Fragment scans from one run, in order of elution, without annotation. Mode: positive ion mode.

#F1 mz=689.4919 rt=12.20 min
95.0788 15
106.0701 22
111.1101 15
123.0380 14
167.0395 17
198.1395 14
205.1066 14
215.9943 13
216.9215 14
280.2329 14
283.2628 14
301.2661 13
307.9763 15
311.2609 16
431.1662 14
550.5291 14
577.3688 21
632.4998 14
686.4518 14
687.4841 13
687.5863 23
689.4923 100

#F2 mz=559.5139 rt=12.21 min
87.0372 11
158.9639 14
161.0788 15
162.0416 11
176.0635 18
184.0739 14
215.1420 14
216.9186 13
217.9211 10
230.1373 11
284.2842 12
309.1671 11
348.1553 10
365.2257 10
411.3180 13
444.3885 11
515.3218 9
522.1898 10
536.3487 16
556.5767 10
557.4681 16
559.5131 100

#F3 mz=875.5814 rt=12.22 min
59.0690 5
94.0503 5
95.0439 4
141.8222 5
259.0959 5
277.1094 6
287.0896 4
287.1907 4
306.1039 9
323.1105 24
324.1089 6
411.9267 4
504.3998 5
760.4832 5
763.4359 6
804.7357 4
815.5638 10
871.6160 4
872.6138 24
873.6194 21
873.7188 6
875.5810 100

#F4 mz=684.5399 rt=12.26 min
115.0355 14
147.0090 14
149.0571 17
149.0795 15
165.0571 15
177.0495 22
189.0869 16
195.0604 37
221.0401 31
239.0522 100
240.0581 14
241.0620 17
257.0614 17
269.1439 15
295.1174 30
313.1237 27
315.1491 16
316.1415 13
424.9525 14
497.3185 14
621.3204 13
664.4709 15

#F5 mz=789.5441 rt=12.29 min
73.0237 7
120.9610 13
124.0790 15
164.0033 9
184.0704 21
187.1401 6
265.1084 7
279.0829 11
280.0906 12
281.0893 9
649.5110 7
650.5088 7
666.4652 7
677.4064 6
678.4229 10
679.4557 8
729.5303 12
747.5027 8
786.5009 6
786.5855 21
787.5824 9
789.5460 100

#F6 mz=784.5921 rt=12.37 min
146.9785 39
184.0712 49
185.0742 27
235.0948 24
235.1446 13
243.9355 14
279.0856 100
280.0879 30
290.1403 12
297.0966 75
298.0962 21
336.1511 13
337.1476 17
353.1604 57
354.1619 35
575.5032 13
597.4764 14
598.4907 15
617.3999 12
721.4745 31
724.4824 13
782.5676 21

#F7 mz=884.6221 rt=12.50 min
118.0858 16
124.0822 24
189.0708 12
233.0181 14
248.8519 12
279.0804 17
301.2016 14
325.0944 16
331.1364 16
354.1578 12
372.1664 12
375.0329 13
381.1521 12
392.1719 13
449.2298 13
451.8216 14
504.3082 12
621.3956 12
760.4792 12
794.4297 13
822.6357 15
884.6207 100

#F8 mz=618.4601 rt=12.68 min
82.9398 10
171.0308 10
191.0661 12
210.0271 14
221.0822 9
223.0789 12
269.9767 10
270.9967 11
301.0568 7
323.3152 8
359.0683 11
360.0634 8
371.2505 9
400.9039 10
430.3592 8
474.9019 11
550.9698 8
560.4326 8
560.5032 100
561.5043 34
615.4684 11
615.5765 8

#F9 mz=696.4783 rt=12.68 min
118.9733 5
121.0597 5
158.0260 7
158.9721 6
225.0697 5
253.0701 7
253.1004 6
263.1673 5
411.3075 5
421.2485 6
425.3221 5
505.0631 6
560.3700 6
560.5010 100
561.2938 7
561.5062 48
561.6083 6
562.4971 26
580.3951 6
692.5117 6
693.4667 7
693.5124 7

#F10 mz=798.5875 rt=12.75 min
124.0814 13
146.9802 14
181.0795 16
182.0518 13
184.0686 16
190.0212 19
196.0052 16
264.2660 28
357.3486 14
511.9888 14
560.4994 61
561.5081 43
590.5052 12
602.5923 15
606.9852 13
686.5119 14
699.5585 14
738.5110 14
739.0243 14
794.5752 18
795.5185 13
798.5850 100

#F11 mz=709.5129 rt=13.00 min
164.0063 13
240.2403 11
257.0398 12
322.1751 14
338.1980 12
384.4336 14
408.1596 12
412.4481 11
439.2104 25
495.2660 35
496.2641 36
551.3254 100
552.3386 14
553.3396 27
607.3830 94
608.3958 58
663.4521 39
664.4485 37
665.4391 17
705.5050 19
706.5200 14
707.5195 15

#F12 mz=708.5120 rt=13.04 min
184.0694 18
185.0743 19
434.2946 6
439.2026 12
440.1968 9
495.2682 41
496.2694 10
551.3274 86
552.3329 32
552.4188 6
553.3325 9
607.3919 100
608.3900 35
609.4022 9
610.4131 9
639.4971 7
663.4540 60
664.4617 34
665.4579 10
704.5167 13
705.5138 8
708.5056 6

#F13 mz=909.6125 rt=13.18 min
124.0833 35
125.0862 4
242.9204 2
243.1184 3
245.1398 3
247.1151 3
247.1643 100
248.1667 14
248.2033 4
249.1487 2
249.1792 4
283.0185 9
286.9854 3
628.5262 2
907.5325 3

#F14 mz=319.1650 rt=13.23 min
129.0484 12
138.0904 9
156.0553 10
165.0981 9
191.0879 9
198.0785 9
198.1009 9
212.1043 16
213.1110 42
216.1237 9
235.1012 9
236.1021 13
237.1091 19
238.1062 16
261.1488 11
262.1019 21
263.1160 9
271.1666 9
278.1400 19
280.1202 9
302.1399 18
319.1647 100

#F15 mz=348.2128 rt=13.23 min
83.0552 12
121.0792 11
125.0688 16
138.0226 12
148.0845 20
149.0692 13
149.0990 12
150.0155 14
165.1107 20
184.8829 10
189.1091 28
191.0903 21
206.1347 100
207.1245 17
226.1115 14
227.7736 11
230.1353 24
231.1247 16
234.0265 14
248.1470 28
255.1156 13
336.1508 10

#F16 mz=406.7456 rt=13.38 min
98.9758 22
133.0812 22
149.1256 20
181.0227 32
184.0698 100
193.0135 20
198.0477 21
207.0412 21
209.0800 20
209.9721 22
213.9574 20
217.0714 22
221.9724 20
241.0795 21
251.1241 20
264.2632 24
295.8021 21
318.7863 20
335.1666 70
340.8322 28
350.3332 22
355.1833 27

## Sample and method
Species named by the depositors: Homo sapiens
MS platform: maXis
Preparation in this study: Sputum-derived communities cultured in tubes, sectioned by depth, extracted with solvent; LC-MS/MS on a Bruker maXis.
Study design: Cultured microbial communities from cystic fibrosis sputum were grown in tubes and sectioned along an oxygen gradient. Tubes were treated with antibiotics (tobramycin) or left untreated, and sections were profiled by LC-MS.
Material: sputum culture section
Treatment: untreated
Title: 3D WinCF Tubes
Tags: cystic fibrosis
